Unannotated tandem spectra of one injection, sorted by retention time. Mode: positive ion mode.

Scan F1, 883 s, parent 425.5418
161.084   3276 / 167.147   2362 / 226.042   2651 / 245.250   4560 / 353.242   4001 / 380.245   2649 / 384.165   6601 / 396.241   2839
403.835   3359 / 406.322   4938 / 407.028   9999 / 407.345   5278 / 408.141   2727 / 409.968   8149

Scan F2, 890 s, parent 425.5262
184.201   1661 / 244.228   1756 / 281.228   974 / 315.142   1226 / 365.149   2301 / 375.679   868 / 379.249   1689 / 394.921   1301
402.919   871 / 406.293   1963 / 407.221   9999 / 407.824   1595 / 408.284   1324 / 409.991   1551

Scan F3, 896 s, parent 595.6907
213.177   175 / 255.130   2429 / 256.099   483 / 271.113   1650 / 272.060   158 / 273.165   185 / 313.163   9999 / 314.160   1623
315.178   100 / 537.348   187 / 593.340   143

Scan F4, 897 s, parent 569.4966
213.137   409 / 255.127   2456 / 256.144   275 / 271.108   2261 / 272.155   221 / 298.216   251 / 313.198   9999 / 314.162   1288
371.225   687 / 525.391   312 / 551.344   331 / 551.929   208 / 552.471   211 / 567.385   319

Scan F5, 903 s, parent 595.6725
213.147   206 / 214.171   103 / 255.099   2141 / 256.106   238 / 271.147   1437 / 272.174   122 / 273.062   121 / 280.144   122
313.160   9999 / 314.194   1380 / 315.128   107 / 484.244   192 / 537.386   129

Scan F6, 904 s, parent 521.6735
239.073   3608 / 266.137   847 / 295.326   601 / 298.331   725 / 305.230   529 / 314.169   485 / 419.380   616 / 461.347   9999
462.360   3056 / 463.278   538 / 479.368   560 / 503.395   644 / 504.093   641 / 505.388   797

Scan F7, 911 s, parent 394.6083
133.116   163 / 134.125   9999 / 135.137   1154 / 170.164   107 / 210.103   221 / 252.183   223 / 282.226   867 / 283.208   100
308.187   338 / 322.221   2732 / 323.246   3901 / 324.229   691

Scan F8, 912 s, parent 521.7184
239.046   5468 / 289.103   1092 / 298.353   4299 / 393.207   1006 / 394.026   1046 / 461.337   9999 / 462.382   2768 / 463.278   1305
476.048   1722 / 482.228   1310 / 503.149   1273 / 504.371   2485 / 505.206   1738 / 512.190   1300

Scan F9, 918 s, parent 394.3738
134.142   1561 / 199.089   1164 / 211.121   772 / 227.179   566 / 267.154   2490 / 268.155   9999 / 269.157   4235 / 270.149   594
291.193   594 / 309.120   518 / 323.240   1040 / 335.235   1893 / 336.244   657 / 375.277   709

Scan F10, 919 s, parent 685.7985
350.272   2008 / 373.147   1373 / 415.241   1315 / 440.334   1337 / 459.278   1465 / 557.397   1761 / 564.397   2390 / 640.117   1416
641.428   1926 / 665.087   4331 / 665.556   1511 / 670.335   1755 / 683.388   9999 / 684.287   2834

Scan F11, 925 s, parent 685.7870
220.969   4702 / 312.303   2278 / 354.866   2712 / 423.111   2231 / 429.232   2063 / 520.272   1485 / 551.584   6313 / 611.303   4184
622.303   1889 / 640.154   4797 / 651.647   3313 / 666.523   2910 / 674.990   4960 / 683.265   9999

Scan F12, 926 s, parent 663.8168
495.226   1308 / 496.248   605 / 497.244   154 / 550.323   115 / 551.241   6396 / 551.726   122 / 552.256   2342 / 553.226   439
606.768   125 / 607.290   9999 / 608.244   4179 / 609.263   604

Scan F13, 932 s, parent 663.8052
336.118   129 / 447.319   141 / 495.249   1471 / 496.256   457 / 549.188   168 / 550.341   131 / 551.293   6396 / 552.250   2221
553.339   294 / 607.297   9999 / 607.869   257 / 608.276   4521 / 609.300   807 / 644.300   111

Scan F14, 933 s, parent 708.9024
297.345   104 / 329.252   118 / 371.170   139 / 387.290   116 / 429.338   300 / 551.266   131 / 607.323   2358 / 608.289   1221
609.346   165 / 641.559   106 / 663.399   9999 / 663.925   271 / 664.344   4431 / 665.384   801

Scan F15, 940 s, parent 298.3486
119.082   2326 / 150.021   2337 / 186.209   1941 / 199.968   2474 / 209.053   2472 / 213.042   2308 / 237.209   4116 / 244.209   2223
253.064   4887 / 268.209   3283 / 269.050   3191 / 270.085   9999 / 277.178   6025 / 281.058   2394

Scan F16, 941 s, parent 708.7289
323.259   615 / 329.176   203 / 371.137   310 / 429.259   846 / 551.329   182 / 607.316   2541 / 608.362   886 / 641.496   195
663.392   9999 / 664.337   4004 / 665.565   240 / 689.179   475 / 690.101   265 / 706.495   211

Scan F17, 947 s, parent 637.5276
295.193   763 / 297.176   1405 / 313.103   700 / 337.261   364 / 355.187   5141 / 356.151   802 / 519.378   1255 / 520.363   848
535.304   313 / 577.398   9999 / 578.340   3628 / 579.387   1083 / 603.538   316 / 635.481   1220

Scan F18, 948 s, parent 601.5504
234.109   333 / 269.241   238 / 317.257   721 / 327.210   259 / 349.190   9999 / 350.178   1494 / 415.211   702 / 459.341   768
460.398   480 / 487.259   578 / 541.349   316 / 545.420   288 / 583.252   517 / 599.415   3215

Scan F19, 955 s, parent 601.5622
265.182   1028 / 319.214   2309 / 320.293   837 / 321.277   648 / 349.178   9999 / 350.173   1609 / 371.221   703 / 415.225   3759
459.342   773 / 533.278   1236 / 557.399   778 / 583.249   1199 / 599.356   6796 / 599.524   1904

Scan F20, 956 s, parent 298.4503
158.144   3979 / 168.116   3340 / 187.018   3486 / 198.114   8651 / 217.136   3813 / 225.022   5131 / 237.105   6869 / 251.053   5546
253.164   9999 / 254.261   6020 / 254.917   3547 / 279.149   5966 / 282.179   6083 / 296.303   4145

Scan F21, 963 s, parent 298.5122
159.050   5136 / 187.021   5820 / 201.053   3352 / 239.178   8280 / 250.771   2986 / 253.131   5497 / 254.062   2990 / 254.865   3491
256.929   4394 / 268.240   5341 / 270.084   3237 / 271.241   3567 / 279.173   4902 / 280.087   9999

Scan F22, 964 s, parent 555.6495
273.080   267 / 283.242   226 / 311.361   239 / 327.133   437 / 371.111   425 / 372.230   280 / 461.339   1299 / 462.326   491
513.372   233 / 519.370   9999 / 520.387   2820 / 521.393   270 / 537.250   420 / 539.202   677

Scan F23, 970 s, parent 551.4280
237.142   1102 / 253.082   1477 / 295.194   3444 / 298.348   9999 / 299.353   3098 / 323.294   1164 / 465.248   978 / 507.228   1680
509.306   3081 / 510.327   1255 / 532.233   1529 / 533.293   971 / 547.348   1186 / 549.301   2617

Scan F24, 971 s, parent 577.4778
237.136   1057 / 238.158   307 / 253.199   1260 / 295.204   6962 / 296.195   737 / 517.258   292 / 532.194   291 / 535.385   9672
536.342   2978 / 537.431   554 / 558.434   409 / 559.296   934 / 560.327   638 / 575.315   9999

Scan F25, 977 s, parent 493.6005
223.063   126 / 269.110   1232 / 270.206   189 / 361.022   100 / 381.225   9999 / 382.216   1980 / 383.258   213 / 427.168   106
449.323   204 / 471.303   143 / 473.167   147 / 475.168   145 / 475.408   140 / 476.505   115

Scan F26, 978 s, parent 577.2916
237.205   529 / 253.099   657 / 265.233   352 / 282.238   272 / 295.149   1998 / 296.113   288 / 394.165   296 / 521.267   322
535.341   3742 / 535.685   254 / 536.336   950 / 537.283   310 / 559.321   780 / 575.364   9999

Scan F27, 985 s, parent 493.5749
239.241   1079 / 265.195   1514 / 269.064   1100 / 381.218   9999 / 382.240   1451 / 447.090   1277 / 447.302   1067 / 449.309   1401
473.173   1000 / 473.820   979 / 475.203   1105 / 476.335   1103 / 476.934   1177 / 477.268   1916

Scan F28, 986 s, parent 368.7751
163.214   314 / 253.053   265 / 264.959   739 / 268.004   788 / 283.294   438 / 298.137   316 / 313.084   337 / 323.147   328
324.308   9999 / 325.335   1555 / 353.089   394 / 354.045   266 / 355.147   230 / 357.885   391

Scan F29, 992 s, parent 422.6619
134.148   3220 / 135.131   345 / 148.105   1239 / 195.152   378 / 296.285   624 / 322.225   790 / 323.213   258 / 336.259   9999
337.248   5048 / 338.233   558 / 350.245   918 / 351.241   728 / 377.231   220 / 405.422   217

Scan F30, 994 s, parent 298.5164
116.115   8520 / 135.178   4660 / 200.919   5263 / 240.022   6396 / 243.210   4502 / 252.854   5864 / 253.179   9999 / 256.987   7499
265.115   6279 / 268.312   4680 / 269.146   8324 / 279.216   5224 / 279.806   9018 / 280.866   4292

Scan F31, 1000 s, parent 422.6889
134.124   1401 / 135.174   261 / 148.141   1019 / 296.224   254 / 322.214   689 / 323.200   332 / 336.246   9999 / 337.273   3281
338.239   700 / 350.285   1198 / 351.267   1116 / 364.265   367 / 365.216   390 / 377.251   307

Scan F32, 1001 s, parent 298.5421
141.111   7773 / 158.147   5737 / 163.086   4277 / 171.053   5039 / 182.935   4148 / 198.178   6440 / 201.084   5346 / 202.865   3652
239.303   4528 / 242.303   5292 / 243.053   4621 / 252.793   4123 / 253.139   9999 / 254.949   6035

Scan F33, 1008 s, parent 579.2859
239.159   1437 / 293.207   708 / 297.183   5185 / 298.179   1506 / 321.149   851 / 331.169   665 / 347.130   726 / 435.221   654
469.242   850 / 533.250   651 / 535.330   1637 / 575.310   4631 / 575.617   890 / 577.415   9999

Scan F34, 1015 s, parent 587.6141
281.308   1064 / 295.263   1163 / 335.093   6254 / 336.126   1068 / 337.300   639 / 393.062   757 / 474.291   7089 / 475.343   2243
476.443   645 / 503.165   716 / 530.281   9999 / 531.315   3349 / 532.338   745 / 543.450   1410

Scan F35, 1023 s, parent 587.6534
281.195   2442 / 295.307   3435 / 335.200   2590 / 393.168   3364 / 431.099   1189 / 474.340   3318 / 475.296   1383 / 524.058   1515
529.333   1213 / 530.301   9999 / 531.316   6113 / 543.447   2893 / 568.498   1460 / 571.420   1971

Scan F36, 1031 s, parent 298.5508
127.022   2466 / 147.155   2149 / 147.834   6635 / 183.123   1882 / 217.150   2549 / 242.147   3405 / 252.825   9774 / 253.234   9999
263.242   5751 / 266.272   2474 / 270.305   3574 / 271.241   2466 / 279.147   2639 / 280.240   5541

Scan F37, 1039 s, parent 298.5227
138.085   2319 / 142.146   1902 / 156.084   1922 / 226.991   2008 / 238.102   2990 / 250.856   3401 / 252.743   6635 / 252.975   2116
255.077   3103 / 256.294   2352 / 270.310   3513 / 277.116   3315 / 279.123   9999 / 280.120   3789

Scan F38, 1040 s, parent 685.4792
355.025   1618 / 358.881   1073 / 429.040   9999 / 430.023   5317 / 431.031   2302 / 459.202   969 / 640.285   5454 / 641.282   2120
667.591   973 / 679.510   1505 / 680.438   2180 / 681.434   3816 / 682.539   1535 / 683.432   7441

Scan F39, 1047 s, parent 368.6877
161.022   310 / 207.084   246 / 215.086   323 / 217.022   278 / 224.053   363 / 228.171   273 / 257.324   358 / 267.237   242
322.077   318 / 324.359   9999 / 325.271   861 / 340.090   353 / 345.798   776 / 354.023   300

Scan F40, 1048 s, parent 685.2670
268.913   633 / 355.036   2602 / 356.048   865 / 356.991   496 / 358.932   401 / 360.978   590 / 361.876   447 / 429.018   9999
430.022   3745 / 431.031   2217 / 640.310   1002 / 666.645   577 / 680.595   413 / 683.455   1457

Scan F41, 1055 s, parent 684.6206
268.947   430 / 355.049   2219 / 356.035   428 / 357.120   423 / 358.953   465 / 359.910   422 / 429.027   9999 / 430.008   3715
430.998   2290 / 640.285   343 / 664.467   282 / 666.575   859 / 667.623   324 / 682.431   538

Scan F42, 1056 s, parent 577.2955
265.211   639 / 517.405   514 / 531.261   9999 / 532.286   3088 / 533.289   798 / 534.237   1263 / 535.252   1092 / 536.242   428
557.364   585 / 558.757   432 / 559.150   699 / 568.188   582 / 575.351   8578 / 575.649   678

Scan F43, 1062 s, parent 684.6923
268.987   337 / 355.015   2492 / 355.997   558 / 358.892   375 / 393.315   304 / 413.208   327 / 429.015   9999 / 430.035   3332
431.031   1813 / 666.511   1650 / 666.717   1058 / 667.545   672 / 667.832   369 / 682.417   423

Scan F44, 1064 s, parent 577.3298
239.127   581 / 265.249   1317 / 531.306   2455 / 532.265   1012 / 533.274   564 / 534.386   709 / 535.349   568 / 557.339   916
557.658   623 / 558.456   641 / 559.075   684 / 559.282   721 / 575.340   9999 / 575.639   547

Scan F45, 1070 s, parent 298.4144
185.958   6113 / 186.974   8817 / 192.084   8236 / 219.147   4079 / 250.879   5908 / 254.084   5668 / 256.833   4909 / 263.077   6620
263.309   4931 / 279.193   9999 / 280.096   7680 / 283.890   6293 / 284.192   5258 / 287.335   7118

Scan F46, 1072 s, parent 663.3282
336.101   1889 / 449.156   593 / 495.290   1337 / 496.294   843 / 523.277   374 / 549.222   2135 / 550.273   1319 / 551.255   5488
552.297   3154 / 607.308   9999 / 608.286   3178 / 644.893   518 / 647.347   918 / 661.387   885

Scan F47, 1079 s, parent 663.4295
336.139   734 / 337.116   769 / 495.259   959 / 496.204   804 / 549.279   1543 / 550.350   446 / 551.270   6186 / 552.202   2783
607.287   9999 / 607.704   566 / 608.295   3662 / 617.447   382 / 646.552   635 / 661.470   661

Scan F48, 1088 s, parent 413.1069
283.158   4067 / 284.182   2895 / 287.235   2871 / 301.069   3982 / 308.039   3645 / 324.171   3667 / 336.162   3088 / 373.176   2693
393.214   2978 / 394.026   3073 / 395.276   9999 / 396.297   3838 / 403.087   3718 / 409.903   2568

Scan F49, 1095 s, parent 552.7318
359.876   854 / 361.903   9999 / 362.914   1671 / 490.716   1258 / 491.129   1235 / 491.498   890 / 491.754   789 / 492.339   1289
492.811   684 / 493.138   1103 / 493.420   687 / 522.529   716 / 523.522   1373 / 523.940   951

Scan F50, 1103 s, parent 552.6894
359.896   1251 / 361.849   9999 / 362.844   1689 / 472.786   876 / 473.165   1048 / 491.222   1111 / 491.826   1311 / 492.300   1440
492.856   865 / 522.587   802 / 522.958   838 / 523.409   1212 / 523.708   929 / 552.688   1883

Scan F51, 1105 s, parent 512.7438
455.142   5654 / 471.673   8676 / 473.049   6728 / 484.685   9350 / 485.328   7187 / 486.017   9999 / 486.447   5590 / 489.693   5820
490.525   5209 / 491.152   6796 / 491.754   7304 / 492.047   5820 / 492.293   5151 / 492.821   7011

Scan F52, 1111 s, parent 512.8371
455.242   7273 / 471.676   8035 / 485.670   8253 / 486.090   6262 / 487.096   6272 / 487.452   9058 / 487.982   8759 / 491.449   6294
492.078   6077 / 493.169   9999 / 494.680   8552 / 495.040   7361 / 504.282   6147 / 505.256   7034

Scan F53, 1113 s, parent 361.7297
169.865   816 / 171.975   2286 / 199.954   6225 / 201.018   1071 / 217.969   926 / 261.936   6591 / 287.021   3059 / 288.034   1189
289.898   9999 / 317.857   2198 / 335.899   1445 / 338.029   1520 / 338.362   1090 / 359.961   823

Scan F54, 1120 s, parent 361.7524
172.018   3010 / 199.965   7309 / 217.918   2002 / 218.829   1344 / 261.935   7592 / 263.928   1368 / 286.993   6147 / 287.821   1494
289.843   9999 / 317.868   4643 / 335.822   2070 / 337.293   2297 / 341.258   1387 / 342.150   1878

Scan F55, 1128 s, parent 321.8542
215.149   408 / 252.774   418 / 261.994   2445 / 275.054   493 / 275.807   1865 / 276.061   360 / 276.806   478 / 277.881   622
291.938   1199 / 293.790   9999 / 294.767   2002 / 297.734   2126 / 303.170   637 / 308.870   448

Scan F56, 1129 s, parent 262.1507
158.006   4733 / 175.901   3601 / 189.926   5468 / 190.936   1366 / 203.941   5473 / 217.923   9999 / 218.917   1526 / 233.943   6337
235.004   1413 / 238.740   1496 / 242.865   1549 / 243.810   1490 / 245.031   1597 / 246.228   2113

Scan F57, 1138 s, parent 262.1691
157.949   7968 / 175.890   3984 / 177.003   1595 / 178.078   1098 / 189.920   3874 / 194.835   1734 / 203.939   5781 / 217.936   5385
221.898   2053 / 232.961   1832 / 233.965   9999 / 234.977   3623 / 241.852   1765 / 242.841   1075

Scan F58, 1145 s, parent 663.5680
478.399   478 / 495.233   1074 / 496.160   1030 / 550.709   400 / 551.210   5439 / 552.285   1555 / 553.245   1057 / 604.241   775
607.281   9999 / 608.322   3462 / 609.027   552 / 609.235   696 / 618.679   564 / 661.023   635

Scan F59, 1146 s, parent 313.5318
123.084   2519 / 173.115   2500 / 185.116   4758 / 187.180   2949 / 213.139   3620 / 225.057   6557 / 227.185   5214 / 228.234   3166
229.053   2268 / 239.084   2461 / 267.218   9999 / 271.129   5371 / 295.105   8036 / 296.146   4309

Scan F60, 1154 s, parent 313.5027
109.109   6728 / 133.101   2107 / 137.148   2964 / 163.115   2263 / 227.060   1921 / 238.900   2531 / 253.095   4382 / 257.244   2097
259.740   2088 / 267.143   9999 / 277.146   2081 / 295.031   6821 / 296.251   2293 / 304.928   2467

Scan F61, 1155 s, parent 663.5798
490.866   530 / 495.110   1531 / 495.989   817 / 524.647   946 / 551.181   5161 / 552.224   2839 / 553.302   673 / 553.959   904
571.793   913 / 607.271   9999 / 607.454   2490 / 608.249   2588 / 609.300   1040 / 632.522   549

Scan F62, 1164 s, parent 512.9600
475.331   3335 / 484.735   9999 / 490.865   2925 / 492.029   6474 / 493.231   6757 / 493.687   3449 / 493.998   8285 / 494.284   3313
496.126   5029 / 496.774   2842 / 497.103   4094 / 502.792   3650 / 504.871   3708 / 505.777   5322

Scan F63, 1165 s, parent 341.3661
225.147   3166 / 230.115   3667 / 231.116   6376 / 235.991   4689 / 266.805   3593 / 268.241   5585 / 303.210   9999 / 319.740   6816
325.053   3916 / 325.310   3852 / 329.156   3896 / 331.710   6176 / 333.240   3672 / 334.245   3996

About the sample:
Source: Fungi
Instrument: amaZon X
Preparation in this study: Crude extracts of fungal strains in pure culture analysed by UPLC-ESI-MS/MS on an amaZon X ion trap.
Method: UPLC-ESI-MS/MS, amaZon X
Setting: root endosphere isolate
Material: crude extract of pure fungal culture
Dataset: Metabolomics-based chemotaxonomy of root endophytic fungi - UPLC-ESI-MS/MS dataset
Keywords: Endophytes, Fungi
